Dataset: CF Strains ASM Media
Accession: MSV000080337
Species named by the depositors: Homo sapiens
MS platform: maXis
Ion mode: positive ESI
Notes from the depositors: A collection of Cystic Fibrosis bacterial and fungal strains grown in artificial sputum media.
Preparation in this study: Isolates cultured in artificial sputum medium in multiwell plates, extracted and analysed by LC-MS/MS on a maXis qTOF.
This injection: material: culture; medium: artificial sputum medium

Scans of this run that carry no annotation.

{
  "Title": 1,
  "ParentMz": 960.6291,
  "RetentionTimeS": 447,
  "mz": [111.0423, 273.2577, 338.1310, 360.2825, 381.2659, 435.2685, 451.3479, 453.3016, 454.3449, 455.1143, 455.2971, 456.2991, 456.3678, 457.3100, 525.1850, 527.3201, 528.3219, 528.3771, 529.3213, 552.5558, 666.1900, 668.1947],
  "abundance": [2, 2, 3, 2, 2, 2, 2, 2, 2, 2, 100, 27, 2, 2, 2, 36, 10, 2, 2, 2, 2, 2]
}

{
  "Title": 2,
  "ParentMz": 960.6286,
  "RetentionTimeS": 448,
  "mz": [171.1338, 172.1391, 196.0583, 217.0616, 311.6720, 379.0391, 405.1881, 435.2728, 453.2728, 453.3182, 454.3490, 455.2975, 456.3024, 457.3000, 458.5390, 527.3187, 528.3218, 529.3326, 663.1903, 666.1892, 667.1810, 668.1898],
  "abundance": [2, 2, 2, 2, 2, 2, 2, 2, 2, 2, 3, 100, 21, 5, 2, 34, 10, 5, 2, 3, 3, 2]
}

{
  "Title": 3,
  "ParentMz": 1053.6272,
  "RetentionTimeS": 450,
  "mz": [189.0878, 318.0988, 359.2759, 364.3843, 379.1726, 380.1727, 485.0253, 507.3093, 526.2791, 527.3083, 545.2874, 546.3499, 546.5446, 548.3213, 549.3017, 549.7625, 550.3036, 551.3037, 552.2999, 563.2988, 675.6612, 752.1972],
  "abundance": [5, 5, 6, 7, 15, 5, 5, 6, 5, 9, 6, 23, 5, 7, 100, 5, 45, 7, 9, 6, 6, 7]
}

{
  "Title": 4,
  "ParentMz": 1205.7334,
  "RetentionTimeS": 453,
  "mz": [112.0501, 129.0543, 164.0954, 189.0768, 204.0910, 293.1330, 293.1761, 294.1265, 360.2976, 369.3032, 387.3112, 448.2997, 498.3851, 527.3203, 528.3134, 634.1055, 701.4050, 701.5194, 702.4087, 703.4170, 704.4050, 791.5094],
  "abundance": [6, 7, 5, 6, 8, 9, 5, 8, 8, 6, 8, 5, 5, 24, 17, 5, 100, 5, 38, 11, 5, 5]
}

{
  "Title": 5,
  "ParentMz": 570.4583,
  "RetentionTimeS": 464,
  "mz": [83.0516, 89.0623, 95.0833, 133.0853, 151.0356, 211.0547, 211.1277, 212.0958, 229.0671, 242.2389, 285.7158, 286.1797, 287.1846, 290.0972, 291.0833, 298.1814, 304.9912, 381.2598, 382.2664, 399.1979, 400.1996, 434.1937],
  "abundance": [22, 24, 24, 23, 21, 28, 84, 21, 33, 22, 20, 50, 29, 20, 22, 48, 21, 100, 30, 92, 28, 22]
}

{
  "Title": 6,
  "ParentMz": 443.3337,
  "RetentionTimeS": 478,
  "mz": [93.9663, 102.0930, 107.0816, 116.0881, 130.0641, 131.0772, 149.0232, 203.1437, 217.1026, 263.1146, 283.2597, 284.2929, 310.3118, 318.0067, 324.3227, 332.1593, 340.3315, 341.3156, 353.1904, 407.2473, 441.4114, 443.3335],
  "abundance": [6, 6, 5, 7, 6, 5, 5, 5, 6, 6, 15, 6, 6, 5, 5, 5, 6, 5, 6, 6, 5, 100]
}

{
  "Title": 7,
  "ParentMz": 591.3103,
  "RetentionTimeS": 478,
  "mz": [89.1205, 93.0724, 104.9937, 136.1180, 140.9682, 148.1207, 176.0312, 177.1089, 183.0502, 213.1114, 231.9459, 264.2605, 319.2201, 368.7153, 379.1707, 421.1820, 422.1870, 477.3248, 506.0430, 541.2966, 577.4220, 589.3734],
  "abundance": [12, 17, 12, 14, 14, 14, 14, 12, 13, 13, 14, 13, 15, 13, 21, 100, 15, 12, 13, 13, 12, 13]
}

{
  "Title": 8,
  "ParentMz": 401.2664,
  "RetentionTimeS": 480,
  "mz": [105.0722, 129.0189, 132.0874, 133.0876, 143.0861, 158.1059, 173.1316, 175.0699, 184.0647, 185.1315, 207.1441, 210.7587, 225.1604, 264.2637, 265.2017, 266.1284, 269.2147, 293.2273, 312.2303, 343.2090, 347.1607, 399.3074],
  "abundance": [10, 10, 10, 11, 8, 9, 17, 8, 10, 15, 13, 8, 9, 16, 8, 8, 12, 9, 8, 9, 9, 100]
}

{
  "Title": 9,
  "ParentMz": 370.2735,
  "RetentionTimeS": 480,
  "mz": [81.0709, 91.0544, 95.0824, 96.0882, 121.1015, 125.0978, 135.1226, 159.0679, 161.1371, 162.0541, 169.9760, 172.0748, 173.0832, 175.0611, 182.0824, 186.0929, 200.1010, 214.1137, 256.1927, 263.2457, 324.3274, 370.2753],
  "abundance": [23, 14, 12, 14, 28, 14, 13, 35, 17, 13, 13, 37, 12, 21, 13, 13, 22, 16, 15, 16, 24, 100]
}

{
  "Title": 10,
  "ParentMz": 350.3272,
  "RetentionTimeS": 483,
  "mz": [89.0587, 101.0794, 111.0425, 120.0495, 127.0688, 135.0211, 159.0664, 160.0717, 172.0759, 173.0829, 173.1115, 184.0676, 186.0891, 194.2119, 196.1671, 198.0901, 199.0901, 200.1039, 201.0752, 242.1517, 255.1599, 304.1069],
  "abundance": [8, 7, 10, 10, 7, 7, 52, 17, 100, 14, 9, 7, 22, 9, 11, 14, 8, 8, 8, 11, 9, 8]
}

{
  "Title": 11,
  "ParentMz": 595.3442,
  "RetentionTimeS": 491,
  "mz": [151.0367, 181.1554, 189.0808, 193.0610, 199.1781, 211.0570, 211.1310, 212.0619, 218.1965, 219.1430, 229.0679, 294.1709, 311.2545, 399.2007, 400.2030, 401.1965, 407.2774, 408.2830, 409.2789, 409.3361, 497.2785, 595.3436],
  "abundance": [12, 6, 7, 5, 6, 8, 19, 5, 5, 5, 24, 5, 6, 35, 13, 5, 42, 10, 8, 6, 9, 100]
}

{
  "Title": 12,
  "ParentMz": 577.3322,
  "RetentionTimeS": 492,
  "mz": [101.9626, 104.9903, 129.0573, 132.0965, 149.0342, 179.1358, 189.0823, 215.1155, 233.1124, 237.0752, 243.8163, 261.1464, 292.1153, 301.0603, 379.1699, 380.1720, 381.1699, 407.2005, 407.2595, 473.3376, 519.2614, 577.3325],
  "abundance": [11, 11, 10, 11, 10, 11, 10, 10, 17, 9, 8, 12, 10, 8, 100, 13, 13, 83, 9, 9, 11, 27]
}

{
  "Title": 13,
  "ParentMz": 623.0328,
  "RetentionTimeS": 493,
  "mz": [105.9859, 125.9931, 132.0988, 132.9615, 249.9724, 270.0097, 289.9472, 313.9361, 329.9566, 352.9438, 354.9526, 393.9761, 411.9866, 436.0237, 455.9830, 459.2348, 475.9962, 540.0047, 541.0085, 558.0157, 574.5166, 623.0286],
  "abundance": [11, 11, 13, 13, 12, 13, 14, 11, 13, 12, 13, 17, 16, 12, 16, 13, 29, 64, 27, 37, 12, 100]
}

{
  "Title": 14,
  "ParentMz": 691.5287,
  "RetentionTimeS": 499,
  "mz": [116.0838, 182.1119, 211.2091, 239.2335, 241.1297, 243.0169, 265.2502, 353.2644, 360.2486, 360.3077, 361.1849, 364.2552, 364.3463, 365.2615, 405.2138, 479.2491, 484.2506, 551.5051, 551.6060, 575.4985, 668.3593, 691.5272],
  "abundance": [16, 17, 16, 18, 21, 14, 14, 22, 22, 14, 21, 15, 16, 49, 20, 20, 16, 37, 16, 19, 14, 100]
}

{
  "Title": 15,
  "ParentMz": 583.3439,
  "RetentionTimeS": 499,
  "mz": [115.0772, 133.0876, 134.9886, 171.0657, 181.1366, 211.0595, 211.1288, 230.0516, 256.2551, 258.2362, 293.1591, 395.2703, 396.2857, 398.2873, 399.1952, 400.1990, 413.2135, 435.3059, 480.2738, 564.4033, 581.3560, 583.3439],
  "abundance": [13, 18, 13, 21, 13, 37, 19, 14, 19, 13, 14, 17, 19, 13, 77, 19, 37, 17, 14, 13, 21, 100]
}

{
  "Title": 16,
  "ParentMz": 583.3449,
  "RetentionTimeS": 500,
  "mz": [171.0643, 184.0997, 211.0550, 211.1295, 212.0650, 225.1461, 229.0697, 256.2702, 266.1768, 353.2255, 357.1907, 382.2579, 394.2707, 395.2765, 399.2019, 411.2310, 413.2132, 435.3050, 580.3919, 581.3688, 581.4670, 583.3448],
  "abundance": [11, 8, 26, 28, 9, 15, 11, 9, 7, 8, 10, 8, 8, 15, 32, 8, 11, 15, 10, 29, 12, 100]
}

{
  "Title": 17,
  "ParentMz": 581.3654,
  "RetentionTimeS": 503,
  "mz": [109.0987, 129.0528, 135.1249, 169.0503, 170.0512, 211.0575, 211.0882, 211.1306, 212.0911, 269.2180, 298.2218, 342.8004, 357.1836, 399.1996, 399.2342, 411.2332, 435.3060, 436.3076, 437.3089, 500.1622, 579.3469, 581.3640],
  "abundance": [16, 10, 9, 9, 13, 18, 17, 35, 9, 11, 10, 10, 37, 31, 9, 19, 46, 16, 9, 9, 11, 100]
}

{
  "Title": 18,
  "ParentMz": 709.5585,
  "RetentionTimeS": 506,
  "mz": [353.2671, 354.2697, 355.2704, 379.2821, 380.2856, 381.2890],
  "abundance": [100, 24, 2, 92, 19, 4]
}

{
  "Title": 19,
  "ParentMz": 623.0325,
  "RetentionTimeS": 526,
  "mz": [72.0356, 121.1036, 130.0709, 163.1138, 168.1769, 264.2682, 265.2729, 269.9352, 283.2606, 289.9414, 393.9757, 415.9696, 416.1853, 455.9923, 476.0020, 477.9956, 540.0005, 541.0024, 558.0153, 620.5009, 621.5027, 623.0323],
  "abundance": [16, 14, 14, 15, 14, 27, 14, 16, 33, 19, 25, 22, 15, 21, 17, 23, 100, 18, 45, 14, 17, 85]
}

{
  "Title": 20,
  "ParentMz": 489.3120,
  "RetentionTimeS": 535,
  "mz": [101.0553, 120.0798, 135.0855, 136.0623, 151.0771, 161.0740, 172.1102, 211.1367, 213.0635, 227.1182, 228.0959, 257.0810, 261.1383, 276.1537, 281.0643, 287.1758, 290.0733, 304.1584, 370.0943, 395.3489, 418.4104, 489.3097],
  "abundance": [8, 6, 8, 7, 7, 8, 7, 7, 7, 7, 6, 6, 7, 7, 6, 7, 6, 9, 6, 7, 8, 100]
}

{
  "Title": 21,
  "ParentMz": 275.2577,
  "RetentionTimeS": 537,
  "mz": [80.0466, 104.0567, 120.0384, 122.1339, 130.0644, 131.8977, 132.0455, 132.0795, 133.0554, 146.0594, 147.0671, 161.0487, 170.0613, 174.0522, 175.0622, 176.0647, 186.0530, 188.0696, 189.0798, 199.0618, 202.0862, 216.0960],
  "abundance": [6, 7, 7, 7, 6, 6, 11, 6, 15, 27, 32, 7, 7, 16, 100, 13, 15, 17, 7, 12, 13, 7]
}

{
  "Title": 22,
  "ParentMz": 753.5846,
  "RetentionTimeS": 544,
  "mz": [123.1223, 146.9823, 184.0718, 239.2332, 313.2767, 357.1852, 381.2982, 381.3531, 382.2950, 385.2173, 393.2963, 394.3037, 395.2767, 396.2802, 397.2855, 478.3152, 551.5005, 573.4832, 574.4829, 697.4755, 698.4886, 731.0041],
  "abundance": [1, 9, 6, 2, 1, 2, 11, 2, 6, 1, 6, 2, 100, 22, 5, 2, 5, 8, 2, 10, 3, 1]
}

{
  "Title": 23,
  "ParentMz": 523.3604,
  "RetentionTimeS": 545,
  "mz": [111.0402, 118.0863, 121.1058, 167.9733, 189.1642, 209.0786, 211.0937, 211.1495, 237.2220, 242.8487, 267.1205, 268.2239, 308.1235, 313.1968, 313.2770, 353.0969, 382.3356, 422.2863, 423.0550, 460.2643, 521.4121, 523.3618],
  "abundance": [8, 9, 10, 11, 9, 8, 24, 9, 8, 10, 13, 9, 8, 8, 11, 8, 9, 8, 8, 10, 8, 100]
}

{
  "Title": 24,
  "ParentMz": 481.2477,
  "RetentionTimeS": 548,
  "mz": [95.0833, 177.1167, 207.1953, 209.1657, 210.0751, 211.0299, 233.0370, 235.0532, 236.0966, 238.0770, 245.1495, 246.0748, 265.1368, 268.3038, 275.0796, 296.2884, 309.2621, 326.2847, 362.3836, 406.2048, 425.1839, 481.2476],
  "abundance": [9, 10, 8, 8, 7, 9, 9, 12, 9, 8, 10, 8, 8, 8, 17, 8, 8, 8, 8, 8, 20, 100]
}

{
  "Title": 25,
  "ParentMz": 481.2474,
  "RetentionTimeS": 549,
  "mz": [123.0804, 127.0462, 154.1196, 163.0175, 169.0442, 171.0999, 192.0927, 193.2073, 195.9664, 207.0322, 213.0852, 243.0780, 257.2404, 275.0789, 326.2779, 394.3457, 405.2519, 425.1833, 426.1882, 479.3187, 479.5377, 481.2465],
  "abundance": [8, 9, 10, 10, 8, 9, 8, 9, 9, 8, 9, 9, 10, 13, 13, 8, 8, 20, 16, 9, 9, 100]
}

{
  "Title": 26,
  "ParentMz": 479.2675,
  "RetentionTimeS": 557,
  "mz": [85.1021, 136.0716, 148.1207, 149.0220, 163.1470, 198.0814, 199.0786, 210.0842, 225.0887, 246.1528, 253.9893, 257.7605, 264.0601, 364.1679, 381.2094, 387.3154, 422.2660, 431.3665, 435.2726, 477.3071, 477.3806, 479.2665],
  "abundance": [12, 10, 9, 13, 10, 9, 8, 14, 9, 9, 12, 12, 10, 13, 10, 11, 9, 10, 10, 9, 9, 100]
}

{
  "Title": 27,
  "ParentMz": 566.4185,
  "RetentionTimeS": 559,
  "mz": [66.9442, 133.0738, 151.1211, 160.7992, 162.9072, 165.0926, 171.1078, 175.0567, 214.0642, 228.0299, 242.3038, 255.2295, 279.2079, 284.2895, 285.1918, 286.1794, 287.1779, 288.1918, 303.1125, 310.3125, 419.2324, 548.2048],
  "abundance": [12, 12, 13, 13, 13, 15, 13, 16, 14, 13, 14, 12, 18, 13, 12, 100, 17, 18, 14, 21, 12, 12]
}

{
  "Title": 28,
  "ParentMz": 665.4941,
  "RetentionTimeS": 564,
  "mz": [126.0556, 148.0578, 186.1688, 252.2822, 260.1707, 264.2314, 264.2687, 273.1559, 282.2796, 299.2522, 301.1465, 302.0717, 314.2632, 315.2829, 337.2835, 353.2286, 354.2314, 385.2448, 409.2574, 551.3427, 663.4754, 665.4985],
  "abundance": [11, 12, 11, 12, 12, 11, 28, 11, 11, 12, 12, 11, 12, 14, 13, 31, 17, 14, 14, 14, 14, 100]
}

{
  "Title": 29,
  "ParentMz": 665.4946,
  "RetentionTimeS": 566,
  "mz": [121.0992, 166.0953, 233.1705, 252.2686, 255.1532, 260.1595, 264.2694, 272.1580, 283.2667, 311.2954, 313.2663, 353.2350, 354.2292, 370.3162, 380.2513, 400.2414, 409.2520, 420.3279, 540.3811, 630.6277, 662.4418, 665.4926],
  "abundance": [15, 12, 13, 31, 13, 13, 33, 11, 12, 11, 12, 24, 27, 12, 12, 11, 21, 12, 11, 13, 12, 100]
}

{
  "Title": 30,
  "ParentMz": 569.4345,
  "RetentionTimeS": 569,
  "mz": [123.1180, 155.1183, 157.1038, 205.0806, 219.1744, 220.1831, 250.1295, 251.1420, 252.1422, 281.1345, 307.2085, 308.2064, 312.3427, 313.1794, 363.2672, 364.2747, 486.4843, 509.3172, 513.3752, 514.3699, 515.4071, 569.4332],
  "abundance": [12, 11, 36, 12, 29, 17, 13, 40, 19, 11, 43, 22, 11, 13, 100, 28, 12, 14, 17, 14, 12, 81]
}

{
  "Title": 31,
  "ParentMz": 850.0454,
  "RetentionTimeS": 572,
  "mz": [87.0477, 184.0729, 204.0910, 222.1399, 239.1640, 240.2350, 260.1611, 276.1572, 283.9928, 331.2432, 337.1045, 355.3753, 452.9456, 464.3459, 543.2590, 550.3616, 589.4867, 605.5468, 808.0008, 808.9912, 809.0228, 850.0536],
  "abundance": [22, 51, 17, 17, 18, 21, 29, 18, 19, 18, 24, 19, 23, 23, 18, 19, 22, 20, 100, 21, 27, 17]
}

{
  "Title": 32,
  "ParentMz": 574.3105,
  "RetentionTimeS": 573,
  "mz": [116.0177, 205.1118, 242.9913, 291.0717, 347.1379, 348.1443, 368.1452, 403.2042, 403.2522, 404.2072, 431.1502, 445.1970, 446.1980, 459.2629, 460.2708, 487.2086, 515.3302, 516.3360, 518.2653, 537.3082, 543.2665, 544.2767],
  "abundance": [23, 11, 14, 11, 39, 12, 11, 79, 19, 23, 13, 22, 14, 50, 21, 10, 25, 13, 13, 100, 13, 12]
}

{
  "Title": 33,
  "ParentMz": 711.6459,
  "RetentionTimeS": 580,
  "mz": [115.0738, 116.0794, 120.9656, 157.1225, 164.0112, 211.0847, 260.1722, 269.1296, 289.1193, 300.2224, 303.1884, 330.1357, 367.3173, 368.3175, 368.3905, 428.2793, 518.4234, 537.3951, 566.5251, 567.4529, 666.4944, 691.8152],
  "abundance": [8, 8, 8, 8, 12, 10, 13, 9, 9, 8, 8, 10, 100, 37, 8, 8, 8, 8, 8, 8, 8, 9]
}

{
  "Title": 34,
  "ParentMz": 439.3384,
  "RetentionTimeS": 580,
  "mz": [87.0459, 103.0675, 105.0751, 110.1100, 133.0990, 147.1184, 158.1207, 176.0697, 180.0733, 185.0718, 232.1728, 233.9724, 239.2346, 241.8397, 257.0172, 268.3280, 271.9873, 286.1778, 287.1790, 405.3743, 437.2838, 439.3396],
  "abundance": [11, 12, 14, 13, 11, 10, 10, 100, 15, 13, 14, 11, 12, 11, 11, 14, 14, 28, 11, 12, 17, 34]
}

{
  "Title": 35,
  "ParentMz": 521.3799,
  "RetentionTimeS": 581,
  "mz": [81.0725, 84.0891, 123.1178, 135.1178, 171.0946, 181.0831, 216.0872, 217.0262, 219.8643, 240.1671, 298.1869, 307.0913, 330.1694, 377.2943, 385.2483, 405.2976, 407.3296, 466.3526, 494.5668, 500.3260, 519.5133, 521.3806],
  "abundance": [13, 9, 11, 13, 12, 9, 11, 9, 11, 12, 11, 10, 11, 17, 11, 17, 10, 10, 9, 11, 16, 100]
}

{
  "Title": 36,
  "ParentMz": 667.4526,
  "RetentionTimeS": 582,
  "mz": [87.0421, 175.1326, 200.1171, 203.1265, 229.1403, 244.1420, 248.1934, 261.1768, 264.2699, 265.2670, 282.2798, 308.2210, 345.2195, 533.3260, 618.5935, 630.6093, 631.5298, 648.6161, 649.6354, 664.4950, 665.4928, 667.4507],
  "abundance": [28, 23, 22, 27, 20, 16, 17, 16, 18, 18, 16, 15, 16, 19, 15, 20, 16, 17, 18, 20, 100, 70]
}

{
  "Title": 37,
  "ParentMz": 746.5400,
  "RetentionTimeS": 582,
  "mz": [115.0745, 117.0909, 120.0863, 122.1097, 131.0475, 157.1250, 175.1321, 184.0728, 186.1211, 233.1752, 244.1609, 291.2142, 339.3490, 389.2516, 577.5079, 581.4216, 603.5304, 604.5388, 605.5506, 605.8694, 606.5493, 607.5651],
  "abundance": [25, 70, 15, 16, 15, 25, 40, 100, 30, 58, 15, 20, 15, 18, 16, 19, 65, 47, 97, 18, 37, 15]
}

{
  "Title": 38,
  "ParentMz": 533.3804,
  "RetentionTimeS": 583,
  "mz": [97.1020, 150.1451, 154.1145, 186.0765, 192.0623, 195.0990, 213.0676, 227.0013, 239.1270, 264.2667, 280.2915, 282.2719, 313.2705, 339.2814, 341.3036, 355.1504, 363.1679, 449.3144, 531.3821, 531.3951, 531.4112, 533.3795],
  "abundance": [10, 11, 10, 10, 10, 33, 12, 10, 11, 10, 11, 14, 10, 22, 10, 12, 16, 10, 25, 18, 19, 100]
}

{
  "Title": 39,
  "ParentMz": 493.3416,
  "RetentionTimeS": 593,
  "mz": [111.1156, 123.1134, 158.1571, 179.0632, 179.9827, 188.0706, 192.0650, 197.0749, 198.0747, 209.1081, 211.0872, 212.0938, 213.0993, 268.1771, 334.2745, 334.3508, 374.9514, 377.1718, 431.3102, 449.4071, 459.2965, 491.4287],
  "abundance": [7, 8, 8, 9, 7, 7, 7, 22, 9, 7, 18, 100, 35, 9, 7, 8, 7, 7, 16, 8, 7, 8]
}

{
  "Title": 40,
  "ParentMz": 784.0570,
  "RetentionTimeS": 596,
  "mz": [117.0901, 157.0701, 175.1347, 175.1644, 184.0730, 186.1242, 206.1321, 215.1444, 223.1275, 233.1757, 235.1598, 242.1953, 244.1683, 252.2150, 255.1505, 261.1639, 302.7040, 331.7280, 489.0256, 724.4935, 780.5329, 781.5582],
  "abundance": [20, 10, 30, 10, 100, 37, 11, 38, 10, 14, 10, 10, 12, 10, 10, 10, 11, 10, 10, 17, 14, 11]
}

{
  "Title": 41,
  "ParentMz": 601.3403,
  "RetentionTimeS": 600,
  "mz": [106.0658, 111.1136, 226.1129, 255.2265, 260.1693, 261.1771, 264.2470, 267.0859, 336.1675, 342.9918, 363.2659, 377.0487, 404.3603, 456.2345, 488.2880, 498.2845, 594.0629, 599.3314, 599.3835, 599.4871, 599.6414, 601.3373],
  "abundance": [8, 8, 7, 8, 8, 9, 9, 10, 7, 7, 9, 9, 9, 8, 7, 8, 8, 12, 8, 8, 10, 100]
}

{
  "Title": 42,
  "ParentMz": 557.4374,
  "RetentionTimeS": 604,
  "mz": [83.0859, 107.8440, 111.0444, 121.0609, 131.0794, 154.1269, 169.0803, 197.0950, 208.1406, 213.0996, 234.1063, 262.7469, 264.2830, 266.2777, 267.2838, 285.1951, 338.1528, 397.3672, 458.2875, 514.3469, 515.2737, 557.4396],
  "abundance": [10, 13, 13, 12, 11, 15, 10, 10, 14, 11, 10, 12, 10, 13, 13, 10, 10, 10, 13, 11, 12, 100]
}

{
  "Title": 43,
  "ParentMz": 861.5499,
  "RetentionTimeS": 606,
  "mz": [149.0654, 162.9084, 163.1089, 184.0690, 247.2456, 323.1925, 415.1797, 418.1871, 471.2377, 472.2373, 527.3008, 528.3052, 538.9036, 581.2378, 582.2341, 584.3593, 619.2905, 620.2840, 637.2951, 675.3572, 676.6406, 732.4111],
  "abundance": [14, 15, 14, 17, 14, 14, 60, 17, 100, 16, 83, 25, 14, 25, 20, 17, 34, 23, 23, 34, 15, 15]
}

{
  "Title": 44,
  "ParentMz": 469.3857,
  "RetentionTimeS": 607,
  "mz": [82.0726, 107.0857, 146.1075, 152.1394, 183.1408, 191.1819, 202.0628, 204.0981, 223.0891, 232.1276, 236.2037, 260.1661, 275.1340, 303.1091, 308.3400, 312.2864, 322.3532, 355.7353, 382.3669, 443.1421, 453.3859, 469.3843],
  "abundance": [13, 17, 12, 10, 13, 15, 14, 17, 10, 22, 14, 11, 16, 11, 11, 10, 13, 13, 15, 15, 12, 100]
}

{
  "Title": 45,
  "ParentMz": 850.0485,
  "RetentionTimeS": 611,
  "mz": [98.9838, 117.0947, 125.1311, 132.0988, 150.9990, 157.1176, 164.9317, 184.0712, 248.2500, 284.0014, 286.1830, 289.1094, 302.9464, 328.1501, 411.1680, 491.4247, 662.6132, 683.4600, 782.5553, 782.5907, 807.9980, 808.9902],
  "abundance": [13, 14, 12, 11, 16, 14, 13, 23, 14, 11, 11, 11, 12, 14, 11, 12, 12, 12, 14, 15, 100, 21]
}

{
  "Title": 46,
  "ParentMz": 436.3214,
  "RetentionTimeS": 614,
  "mz": [95.0814, 107.0487, 140.0728, 155.0712, 161.1045, 174.0535, 192.0625, 199.7693, 210.1128, 210.9896, 211.0445, 265.9792, 267.0891, 324.3300, 336.9844, 354.2340, 380.2569, 400.8942, 415.3668, 421.3027, 434.3493, 436.3192],
  "abundance": [5, 6, 6, 6, 6, 7, 4, 9, 6, 5, 6, 7, 7, 5, 5, 5, 13, 6, 5, 5, 10, 100]
}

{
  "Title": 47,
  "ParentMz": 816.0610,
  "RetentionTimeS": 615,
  "mz": [86.1045, 99.0828, 112.9315, 117.0904, 175.1361, 183.7844, 184.0724, 186.1244, 207.9976, 215.1450, 233.1746, 243.1742, 244.1618, 247.1488, 273.1856, 276.1638, 389.7802, 702.6445, 812.5281, 812.6063, 813.6622, 816.0614],
  "abundance": [10, 11, 12, 31, 15, 11, 100, 27, 15, 30, 26, 10, 11, 12, 19, 11, 12, 10, 12, 18, 17, 15]
}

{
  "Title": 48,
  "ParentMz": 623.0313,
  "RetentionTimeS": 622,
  "mz": [117.0926, 252.2644, 259.1571, 264.2709, 267.9418, 311.9482, 393.9647, 414.9533, 415.9719, 416.9622, 434.9618, 455.1930, 477.9875, 478.9963, 540.0063, 540.1088, 541.0000, 558.0109, 597.5174, 620.3863, 621.4240, 623.0294],
  "abundance": [13, 14, 11, 22, 15, 13, 17, 17, 25, 12, 14, 28, 44, 14, 58, 12, 16, 45, 12, 15, 16, 100]
}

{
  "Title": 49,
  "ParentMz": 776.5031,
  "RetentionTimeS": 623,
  "mz": [87.0425, 108.0878, 111.1136, 115.0751, 117.0905, 145.1216, 157.1201, 166.1235, 174.0535, 177.1168, 184.0734, 204.1367, 255.1629, 258.1483, 260.1624, 260.1929, 261.1679, 265.2567, 270.2398, 657.5140, 661.6167, 693.9898],
  "abundance": [16, 7, 6, 8, 6, 6, 10, 6, 6, 6, 23, 8, 8, 15, 100, 7, 25, 6, 6, 6, 6, 13]
}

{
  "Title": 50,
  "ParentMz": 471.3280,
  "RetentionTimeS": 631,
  "mz": [107.0836, 109.1070, 120.0852, 166.0840, 171.1312, 174.0587, 216.1342, 217.1172, 233.2222, 274.1721, 308.3330, 323.3478, 324.3442, 327.3070, 328.2293, 360.2222, 369.1047, 414.3504, 415.3238, 469.3327, 469.3868, 471.3300],
  "abundance": [14, 9, 16, 13, 9, 10, 9, 14, 10, 12, 9, 11, 10, 13, 9, 11, 13, 12, 10, 19, 9, 100]
}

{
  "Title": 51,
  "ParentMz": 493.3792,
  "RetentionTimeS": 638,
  "mz": [81.0672, 121.1058, 139.1145, 175.0566, 211.0819, 231.0022, 260.1637, 318.7862, 323.8073, 333.8242, 363.7962, 381.8033, 394.3062, 405.3256, 406.1408, 406.3303, 407.3194, 433.3208, 434.3194, 451.3250, 452.3306, 493.3730],
  "abundance": [11, 11, 11, 18, 11, 11, 100, 12, 11, 11, 12, 12, 13, 23, 14, 36, 11, 76, 26, 22, 18, 20]
}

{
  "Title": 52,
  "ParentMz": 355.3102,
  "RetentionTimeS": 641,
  "mz": [91.0525, 120.0406, 144.0785, 145.0736, 146.0569, 146.0881, 158.0881, 158.1483, 159.0908, 160.0715, 173.1210, 185.1124, 187.1219, 199.0533, 201.1285, 212.0736, 217.1347, 223.0771, 258.9745, 324.2044, 340.3056, 355.3107],
  "abundance": [7, 7, 8, 8, 6, 8, 13, 7, 7, 6, 7, 8, 8, 8, 7, 8, 9, 7, 7, 10, 7, 100]
}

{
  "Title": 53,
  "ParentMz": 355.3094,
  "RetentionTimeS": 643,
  "mz": [95.0892, 96.1135, 103.0494, 120.0450, 133.0808, 143.0124, 145.0761, 147.0654, 152.0316, 158.0832, 159.0914, 160.1018, 171.0929, 172.0979, 173.0992, 182.0945, 185.1080, 186.0930, 188.0642, 239.1519, 338.2920, 355.3102],
  "abundance": [4, 4, 4, 8, 4, 6, 4, 4, 4, 6, 12, 4, 7, 6, 4, 3, 4, 4, 4, 4, 5, 100]
}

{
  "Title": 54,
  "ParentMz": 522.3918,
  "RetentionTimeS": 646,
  "mz": [123.1157, 133.0807, 142.1270, 200.8664, 215.7860, 251.0389, 259.1601, 259.2561, 260.1644, 261.1677, 264.2668, 268.1682, 335.3003, 351.2838, 374.3743, 381.3062, 388.0275, 424.4089, 434.3274, 443.3637, 500.2861, 519.4187],
  "abundance": [5, 5, 6, 6, 6, 6, 7, 5, 100, 31, 6, 8, 5, 6, 6, 5, 5, 6, 5, 6, 5, 6]
}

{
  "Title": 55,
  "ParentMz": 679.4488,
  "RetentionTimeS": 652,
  "mz": [258.1756, 291.1919, 301.2915, 344.9900, 396.2787, 397.2937, 437.1931, 493.2499, 494.2512, 495.2643, 497.2589, 549.3082, 550.3159, 551.3262, 605.3740, 606.3796, 624.4058, 661.4352, 662.4456, 663.4541, 677.4089, 677.5332],
  "abundance": [16, 16, 14, 15, 14, 20, 31, 43, 24, 21, 19, 100, 71, 41, 80, 46, 16, 72, 33, 21, 65, 23]
}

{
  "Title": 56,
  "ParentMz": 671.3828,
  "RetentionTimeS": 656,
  "mz": [111.1179, 116.9508, 138.1036, 185.1127, 197.0757, 205.0124, 221.0896, 261.1644, 277.2253, 301.0260, 312.3044, 313.2128, 335.2279, 361.2381, 371.2888, 485.8358, 553.3961, 554.3702, 578.5167, 605.4839, 669.5414, 671.3833],
  "abundance": [9, 9, 11, 12, 11, 8, 9, 9, 10, 11, 8, 10, 8, 11, 9, 8, 16, 9, 8, 8, 9, 100]
}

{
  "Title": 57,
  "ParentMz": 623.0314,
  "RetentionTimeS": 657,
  "mz": [120.1017, 137.1382, 185.0586, 264.2676, 265.2741, 272.9459, 305.2518, 313.1784, 343.1208, 353.9607, 385.2021, 393.9712, 452.3794, 475.9960, 477.9923, 540.0070, 540.9964, 553.3958, 558.0225, 573.3539, 621.4950, 623.0327],
  "abundance": [24, 22, 21, 39, 34, 22, 23, 39, 22, 24, 26, 36, 26, 34, 38, 67, 42, 44, 54, 32, 24, 100]
}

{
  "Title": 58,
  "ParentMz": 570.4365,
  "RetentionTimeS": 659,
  "mz": [100.0730, 124.1118, 124.1337, 138.1339, 156.1400, 198.0899, 236.0510, 256.1539, 257.1763, 267.8075, 283.2622, 284.2684, 286.1820, 287.1860, 291.2224, 303.3064, 311.3071, 314.2164, 356.3140, 425.1959, 568.4247, 568.5676],
  "abundance": [14, 31, 23, 12, 14, 13, 14, 40, 12, 16, 100, 21, 25, 14, 14, 15, 19, 14, 15, 15, 13, 14]
}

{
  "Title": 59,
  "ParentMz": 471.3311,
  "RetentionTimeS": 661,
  "mz": [84.0764, 116.9012, 158.1584, 201.0778, 202.1221, 230.1028, 245.0376, 260.1596, 275.0021, 307.7887, 329.1663, 351.7983, 353.6575, 369.2307, 400.3568, 409.3119, 414.1400, 414.1683, 425.2819, 429.2758, 469.3898, 471.3243],
  "abundance": [12, 13, 13, 11, 14, 15, 11, 19, 12, 13, 15, 11, 14, 11, 11, 10, 14, 13, 14, 11, 26, 100]
}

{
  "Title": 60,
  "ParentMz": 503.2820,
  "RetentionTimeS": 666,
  "mz": [80.9473, 164.0649, 166.0872, 168.0739, 200.9736, 212.1606, 255.1470, 258.8340, 260.1789, 282.2722, 344.9789, 365.0145, 381.0504, 399.2374, 403.1540, 431.3963, 457.2834, 458.2813, 459.2885, 501.3356, 501.3737, 503.2779],
  "abundance": [12, 13, 14, 16, 12, 12, 14, 15, 17, 16, 13, 17, 15, 13, 13, 16, 35, 25, 13, 18, 14, 100]
}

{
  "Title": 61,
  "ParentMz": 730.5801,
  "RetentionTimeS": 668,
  "mz": [87.0404, 96.0862, 97.1198, 115.0751, 121.0971, 145.9946, 157.1177, 184.0752, 192.0598, 203.1239, 222.9942, 252.2709, 264.2687, 266.2744, 282.2823, 334.0932, 404.3444, 550.5157, 590.4444, 591.5414, 607.4222, 713.5889],
  "abundance": [13, 14, 14, 13, 13, 12, 15, 100, 13, 15, 12, 17, 21, 13, 12, 15, 13, 14, 13, 13, 12, 12]
}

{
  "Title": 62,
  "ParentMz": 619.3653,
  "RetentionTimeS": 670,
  "mz": [148.9080, 206.9008, 236.0877, 264.2653, 268.9897, 334.2785, 395.9640, 413.9858, 477.9882, 496.3816, 520.5852, 526.6349, 540.0025, 546.3821, 555.7288, 557.9984, 558.0381, 558.1259, 616.5727, 617.4664, 617.5224, 619.3647],
  "abundance": [32, 29, 30, 47, 31, 32, 32, 30, 32, 31, 30, 37, 62, 35, 36, 50, 45, 30, 30, 38, 43, 100]
}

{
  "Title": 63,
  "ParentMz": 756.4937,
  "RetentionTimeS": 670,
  "mz": [87.0441, 117.0926, 144.9899, 184.0726, 198.9217, 200.1235, 203.1275, 244.1703, 258.1565, 260.1661, 264.1797, 287.1794, 306.1936, 307.2102, 475.2946, 515.3168, 599.3995, 619.5216, 697.4586, 699.4128, 752.5681, 754.5423],
  "abundance": [16, 16, 13, 100, 13, 15, 27, 16, 14, 13, 15, 14, 14, 15, 13, 13, 14, 14, 13, 13, 12, 15]
}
